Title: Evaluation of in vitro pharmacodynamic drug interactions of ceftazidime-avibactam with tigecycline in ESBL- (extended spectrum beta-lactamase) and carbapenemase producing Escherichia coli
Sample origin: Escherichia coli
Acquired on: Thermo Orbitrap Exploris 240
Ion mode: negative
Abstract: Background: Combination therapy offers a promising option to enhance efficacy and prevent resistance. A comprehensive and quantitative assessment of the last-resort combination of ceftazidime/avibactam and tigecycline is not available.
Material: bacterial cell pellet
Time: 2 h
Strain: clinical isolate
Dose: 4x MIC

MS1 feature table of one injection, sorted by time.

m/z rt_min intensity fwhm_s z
158.9393 7.32 1.1e5 10 -
328.1687 7.32 1.0e5 6 -
213.8799 7.32 9.0e4 3 -
422.9821 7.32 8.5e4 4 -
300.7489 7.32 8.5e4 4 -
212.9285 7.32 7.5e4 6 -
166.8352 7.33 1.4e6 6 1
166.8368 7.33 9.0e5 4 -
161.8425 7.33 9.0e5 6 -
159.8454 7.33 7.9e5 5 -
136.8918 7.33 4.9e5 19 -
300.9682 7.33 3.8e5 6 -
212.9957 7.33 3.5e5 4 1
179.9557 7.33 1.8e5 6 1
209.9761 7.33 1.6e5 4 -
186.9248 7.33 1.5e5 6 -
299.9717 7.33 1.2e5 3 -
240.0148 7.33 9.0e4 4 -
170.8646 7.33 8.7e4 7 -
301.9678 7.33 8.0e4 4 -
134.8948 7.34 1.6e6 9 -
152.9368 7.34 3.2e5 31 -
154.9339 7.34 2.6e5 33 1
203.1039 7.34 1.5e5 6 -
130.9574 7.34 7.7e4 24 -
141.0171 7.35 1.0e6 6 -
440.9924 7.35 8.6e4 6 -
133.8872 7.36 1.2e5 14 -
119.0730 7.39 7.8e5 10 -
132.8865 7.40 1.3e6 11 -
134.8950 7.40 8.3e5 3 -
146.8669 7.41 1.7e5 20 -
186.0868 7.42 8.7e5 3 -
131.8901 7.42 4.0e5 12 -
159.9056 7.43 4.2e5 3 -
108.9021 7.43 3.5e5 11 -
331.9192 7.43 2.7e5 18 -
134.8838 7.43 2.1e5 11 -
144.8699 7.43 1.7e5 20 -
233.9244 7.44 7.9e4 18 -
258.9211 7.45 7.2e5 16 -
277.9314 7.45 1.1e5 15 -
330.9191 7.46 1.1e6 18 -
329.9229 7.46 3.1e5 16 -
336.8987 7.46 1.9e5 20 1
276.9317 7.47 5.8e5 16 -
257.9248 7.47 1.8e5 16 -
380.9059 7.47 1.2e5 14 1
280.9380 7.47 1.0e5 16 -
200.9513 7.47 9.8e4 16 -
292.9460 7.47 8.4e4 14 -
94.9252 7.48 1.1e6 15 -
312.9085 7.48 8.5e5 19 1
172.9581 7.48 7.5e5 15 -
332.9162 7.48 5.1e5 18 -
232.9248 7.48 5.0e5 18 -
252.9787 7.48 2.8e5 14 -
311.9122 7.48 2.4e5 18 -
254.9388 7.48 2.3e5 15 -
154.9476 7.48 2.2e5 15 -
234.9312 7.48 1.9e5 19 -
275.9354 7.48 1.5e5 16 -
259.9208 7.48 1.2e5 16 -
222.9681 7.48 1.2e5 22 -
404.9424 7.48 9.0e4 13 -
434.8930 7.48 8.7e4 14 -
360.9354 7.48 8.5e4 6 -
245.0435 7.48 8.4e4 16 -
198.9545 7.50 1.5e6 16 -
280.0096 7.50 8.1e5 11 -
220.9711 7.50 2.9e5 22 -
275.9817 7.50 2.1e5 20 -
174.9643 7.50 1.2e5 6 -
356.9158 7.50 7.8e4 14 -
306.0767 7.50 7.7e4 14 -
199.9541 7.51 1.6e5 14 -
284.0040 7.51 1.6e5 10 -
317.9529 7.51 9.0e4 7 -
276.9780 7.52 7.3e5 21 -
316.9549 7.52 5.6e5 8 -
197.9581 7.52 3.4e5 16 -
244.0455 7.52 2.4e5 8 -
203.1039 7.52 1.8e5 6 -
431.1273 7.52 1.7e5 8 -
196.9945 7.52 1.5e5 16 -
166.9839 7.52 1.5e5 22 -
197.0569 7.52 1.4e5 6 -
321.9508 7.52 1.2e5 6 -
175.0014 7.52 1.1e5 13 -
128.8923 7.53 1.8e6 3 -
222.0636 7.53 8.4e5 8 -
252.9418 7.53 5.4e5 17 -
173.8314 7.53 4.6e5 8 -
278.9750 7.53 3.2e5 14 -
315.9566 7.53 2.5e5 8 -
173.0043 7.53 2.4e5 23 -
251.9453 7.53 1.6e5 15 -
96.9222 7.53 1.6e5 18 -
300.0410 7.53 1.3e5 5 -
241.0015 7.53 1.1e5 14 -
236.1056 7.53 1.0e5 13 -
236.9282 7.53 9.5e4 13 -
265.0378 7.53 9.5e4 13 -
333.9159 7.53 8.4e4 17 -
246.0426 7.53 8.0e4 8 -
216.0434 7.53 7.7e4 6 -
310.9347 7.53 7.7e4 6 -
60.0173 7.54 1.5e6 3 -
180.0668 7.54 1.2e6 8 1
314.9580 7.54 8.9e5 8 -
133.0522 7.54 8.0e5 4 -
185.0836 7.54 5.1e5 7 -
224.0607 7.54 2.6e5 8 -
260.0194 7.54 2.5e5 8 -
313.9600 7.54 2.3e5 8 -
169.0604 7.54 1.5e5 6 -
319.0079 7.54 1.4e5 13 -
318.9520 7.54 1.3e5 6 -
277.9779 7.54 1.3e5 12 -
319.9541 7.54 1.3e5 6 -
273.9895 7.54 1.1e5 10 -
323.9486 7.54 1.0e5 6 -
262.0165 7.54 9.6e4 6 -
281.0102 7.54 9.4e4 9 -
328.9592 7.54 8.4e4 14 -
275.9867 7.54 7.5e4 9 -
282.0068 7.55 6.4e5 11 -
268.9015 7.55 1.3e5 13 -
173.0821 7.55 1.1e5 9 -
308.9376 7.55 1.0e5 7 -
253.9419 7.55 8.9e4 14 -
276.0570 7.55 8.6e4 6 -
433.1245 7.55 7.5e4 7 -
172.8324 7.56 4.2e5 10 -
231.0719 7.56 1.4e5 8 -
174.9644 7.56 1.3e5 4 -
70.9461 7.56 1.3e5 13 -
131.0351 7.56 1.1e5 11 -
328.1688 7.56 1.0e5 14 -
368.0384 7.56 9.5e4 8 -
96.9697 7.56 8.3e4 15 -
140.9760 7.56 8.1e4 18 -
94.9251 7.57 1.0e6 5 -
250.9817 7.57 6.6e5 14 -
314.9055 7.57 3.8e5 19 -
185.0570 7.57 3.8e5 6 1
199.0458 7.57 2.4e5 13 -
154.0607 7.57 9.6e4 11 -
216.9650 7.57 9.1e4 14 -
277.1195 7.57 8.2e4 7 -
92.9281 7.58 1.6e6 19 -
170.8292 7.58 1.1e5 19 -
72.9432 7.58 9.7e4 14 -
219.0456 7.58 8.5e4 8 -
117.0195 7.59 1.3e6 8 -
159.0665 7.59 7.8e4 9 -
173.9576 7.60 8.5e4 14 -
217.0486 7.61 2.2e5 11 -
250.9453 7.61 1.2e5 18 -
170.9114 7.61 1.1e5 21 -
364.8898 7.61 8.3e4 9 -
61.0183 7.62 1.4e6 3 -
210.9318 7.62 1.3e6 16 -
166.8351 7.62 6.7e5 6 -
286.9121 7.62 6.0e5 21 -
224.0405 7.62 5.1e5 3 -
209.9343 7.62 3.0e5 22 1
302.0178 7.62 1.2e5 4 -
287.9117 7.62 1.1e5 7 -
223.0442 7.62 1.0e5 3 -
89.0245 7.63 9.8e5 23 -
288.9091 7.63 2.5e5 16 -
183.9309 7.63 2.1e5 3 -
164.0719 7.63 7.8e4 26 -
164.8398 7.64 2.2e6 8 -
171.8344 7.64 8.5e5 11 -
60.0173 7.65 2.1e6 3 -
159.9057 7.65 8.5e5 4 -
173.8314 7.66 8.1e5 4 -
132.8680 7.66 7.8e5 12 -
249.1265 7.66 1.8e5 5 -
217.0199 7.66 1.4e5 11 -
146.0461 7.66 9.5e4 6 -
297.8229 7.66 7.7e4 5 -
164.8363 7.67 1.7e6 12 -
61.0182 7.67 1.6e6 4 -
167.8346 7.67 1.3e6 10 -
154.0578 7.67 3.6e5 62 -
219.8455 7.67 2.6e5 6 -
206.9747 7.67 1.7e5 6 -
221.8426 7.67 1.6e5 6 -
178.8233 7.67 1.5e5 6 -
235.9739 7.67 1.5e5 11 -
257.8194 7.68 1.4e6 6 -
255.8223 7.68 1.4e6 6 -
141.0171 7.68 1.0e6 5 1
259.8163 7.68 4.4e5 6 -
186.9249 7.68 4.3e5 6 -
180.0879 7.68 3.6e5 6 1
158.8470 7.68 3.5e5 12 -
161.9030 7.68 1.4e5 5 -
261.8926 7.68 1.4e5 6 -
258.8191 7.68 1.0e5 5 -
176.8296 7.68 1.0e5 5 -
166.8354 7.69 7.9e5 11 1
217.0032 7.69 6.2e5 11 1
123.9023 7.69 1.1e5 7 -
234.9760 7.69 9.3e4 11 -
119.0351 7.69 9.1e4 28 -
263.8896 7.69 8.8e4 6 -
256.8221 7.69 8.2e4 7 -
240.9699 7.69 8.1e4 10 -
61.0182 7.70 1.7e6 3 -
170.0920 7.70 5.7e5 46 -
202.0264 7.70 1.6e5 11 1
116.9726 7.70 1.5e5 14 -
159.9057 7.71 1.2e6 3 1
179.9558 7.71 2.6e5 9 1
156.9911 7.71 2.5e5 9 -
170.8297 7.71 1.6e5 9 -
128.0355 7.72 7.6e5 4 -
224.0405 7.72 1.6e5 6 -
171.8318 7.72 8.0e4 10 -
61.0181 7.75 1.8e6 7 -
300.9682 7.76 1.4e5 6 -
199.0726 7.76 9.7e4 4 -
276.9780 7.77 2.9e5 6 -
275.9817 7.77 8.1e4 6 -
252.9418 7.78 2.6e5 17 -
314.9055 7.78 1.9e5 6 -
278.9750 7.78 1.2e5 6 -
336.8987 7.78 1.2e5 5 1
174.8397 7.78 1.0e5 9 -
172.8425 7.78 9.2e4 13 -
330.9191 7.79 7.0e5 6 1
276.9317 7.79 3.4e5 15 -
133.0522 7.79 2.2e5 3 -
254.9387 7.79 1.1e5 17 -
144.8699 7.80 1.3e5 17 -
275.9354 7.80 9.3e4 14 -
133.0522 7.84 4.1e5 4 -
142.9731 7.84 9.8e4 9 -
160.8422 7.85 1.8e6 2 -
89.0245 7.85 1.0e6 9 -
187.0978 7.85 3.6e5 11 -
173.0821 7.85 3.0e5 11 -
117.0211 7.85 1.2e5 4 -
92.9282 7.86 6.0e5 4 -
112.9857 7.86 4.0e5 14 -
172.8321 7.86 2.2e5 2 -
159.0665 7.86 1.9e5 9 -
70.9462 7.86 1.7e5 9 -
201.1134 7.86 1.1e5 11 -
112.9994 7.86 9.9e4 12 -
215.1290 7.86 9.4e4 12 -
116.0355 7.87 3.4e5 13 1
140.9760 7.87 9.6e4 11 -
151.0263 7.87 9.5e4 13 -
171.8344 7.87 9.4e4 4 -
73.0296 7.88 6.7e5 9 -
164.8398 7.88 5.5e5 5 -
131.0351 7.88 4.1e5 10 1
72.9432 7.88 1.3e5 11 -
99.0089 7.88 1.2e5 10 -
162.9826 7.88 8.0e4 15 -
145.0508 7.89 3.3e5 11 1
105.0195 7.89 1.5e5 11 -
102.0198 7.89 1.2e5 12 -
121.0329 7.89 1.1e5 9 -
129.0195 7.89 7.8e4 14 -
198.9545 7.90 7.1e5 16 -
197.9581 7.90 1.7e5 16 -
88.0041 7.91 2.1e5 15 -
147.0679 7.92 1.0e5 16 -
199.9541 7.92 7.5e4 14 -
142.0512 7.93 1.2e5 16 -
234.9312 7.93 8.9e4 16 -
60.0174 7.94 1.3e6 2 -
75.0088 7.94 5.2e5 22 -
135.0314 7.94 7.9e4 19 -
164.8397 7.95 1.4e6 4 -
330.9192 7.95 6.9e5 7 1
258.9212 7.95 3.9e5 8 -
329.9229 7.95 1.9e5 7 -
311.9123 7.95 1.4e5 7 -
257.9249 7.95 1.0e5 15 -
185.9275 7.95 8.0e4 3 -
194.9558 7.95 7.8e4 7 -
159.9056 7.96 1.0e6 3 1
312.9086 7.96 5.1e5 6 1
286.9121 7.96 3.4e5 6 -
278.9751 7.96 1.3e5 5 -
186.1137 7.96 7.8e4 21 -
208.9348 7.97 1.6e6 4 -
92.9281 7.97 1.1e6 3 -
94.9252 7.97 7.3e5 12 -
210.9318 7.97 6.0e5 5 -
276.9781 7.97 3.2e5 5 -
250.9818 7.97 2.4e5 6 -
192.9588 7.97 2.0e5 8 -
300.9682 7.97 1.8e5 5 -
209.9345 7.97 1.7e5 4 -
336.8988 7.97 1.5e5 6 -
187.0726 7.97 1.5e5 3 -
98.0249 7.97 1.4e5 22 -
275.9817 7.97 1.2e5 4 -
288.9091 7.97 1.2e5 6 -
173.0044 7.97 1.2e5 9 -
215.0330 7.97 1.2e5 6 -
252.9788 7.97 1.1e5 6 -
251.9454 7.97 8.9e4 17 -
90.0189 7.97 8.7e4 26 -
277.9781 7.97 7.8e4 3 -
169.8316 7.97 7.7e4 4 -
60.0173 7.98 2.1e6 4 -
162.8426 7.98 2.0e6 5 -
164.8398 7.98 1.9e6 3 -
134.8948 7.98 1.3e6 6 -
128.0355 7.98 1.1e6 4 -
167.8346 7.98 8.8e5 6 -
166.8352 7.98 6.6e5 5 -
166.8368 7.98 4.5e5 5 -
136.8918 7.98 4.1e5 6 -
156.9910 7.98 4.0e5 2 -
161.8425 7.98 3.9e5 6 -
159.8454 7.98 3.2e5 5 -
179.9558 7.98 2.5e5 4 1
256.2364 7.98 1.5e5 54 -
135.8950 7.98 1.5e5 6 -
185.0569 7.98 1.0e5 4 -
180.8598 7.98 7.9e4 4 -
174.8291 7.99 2.0e6 4 -
132.8680 7.99 8.3e5 3 -
174.8273 7.99 8.1e5 4 1
186.9249 7.99 5.5e5 3 -
194.9060 7.99 3.3e5 4 -
176.9812 7.99 2.8e5 11 1
206.9747 7.99 1.7e5 3 -
167.8369 7.99 1.7e5 3 -
213.8798 7.99 1.0e5 3 -
61.9893 7.99 9.2e4 12 -
178.8233 7.99 9.1e4 3 -
191.8585 7.99 8.7e4 2 -
154.8689 7.99 8.4e4 3 -
164.8366 8.01 1.2e6 2 -
172.8323 8.01 6.2e5 4 -
110.8991 8.01 5.4e5 6 -
87.0088 8.01 2.2e5 41 -
119.9471 8.01 1.5e5 4 -
105.9895 8.01 1.4e5 4 -
129.0559 8.01 1.4e5 59 -
123.9022 8.01 1.2e5 5 -
171.1029 8.01 1.1e5 53 -
316.7230 8.01 1.0e5 3 -
112.8962 8.01 9.4e4 4 -
318.7201 8.01 8.5e4 3 -
74.0248 8.01 8.4e4 12 -
108.9021 8.02 8.2e5 5 -
269.2123 8.02 2.5e5 45 -
332.6970 8.02 1.6e5 3 -
297.2436 8.02 1.4e5 50 1
334.6944 8.02 1.3e5 3 -
258.7642 8.02 1.2e5 2 -
89.0245 8.03 1.4e6 14 1
158.9891 8.03 8.7e5 2 -
83.0252 8.03 8.1e5 16 1
142.9753 8.03 7.1e5 2 -
116.9726 8.03 3.1e5 8 -
94.9655 8.03 1.2e5 2 -
196.9945 8.03 9.8e4 7 -
135.9211 8.03 8.9e4 4 -
61.0182 8.04 1.8e6 5 -
102.0561 8.04 3.2e5 6 -
179.0383 8.04 2.0e5 3 -
352.2135 8.04 1.8e5 4 -
118.9697 8.04 1.0e5 7 -
304.8562 8.04 1.0e5 6 -
231.0354 8.04 9.5e4 2 -
106.0412 8.04 9.4e4 7 -
137.1046 8.05 3.3e5 13 -
101.0245 8.05 1.6e5 50 -
200.0331 8.05 8.1e4 4 -
158.9950 8.06 4.3e5 2 -
500.8100 8.06 1.2e5 4 -
404.8309 8.06 1.1e5 6 -
402.8336 8.06 1.1e5 7 -
306.8534 8.06 1.0e5 5 -
600.7842 8.06 7.6e4 7 -
396.9800 8.07 2.1e5 11 -
314.8850 8.07 1.1e5 8 -
502.8072 8.07 1.0e5 5 -
598.7870 8.07 8.8e4 4 -
328.9007 8.08 1.0e6 7 1
524.8545 8.08 6.1e5 7 -
412.8623 8.08 1.5e5 6 -
118.9309 8.08 1.4e5 8 -
136.9417 8.08 8.5e4 8 -
426.8779 8.09 1.0e6 6 1
434.9484 8.09 5.7e5 9 -
622.8311 8.09 4.0e5 6 1
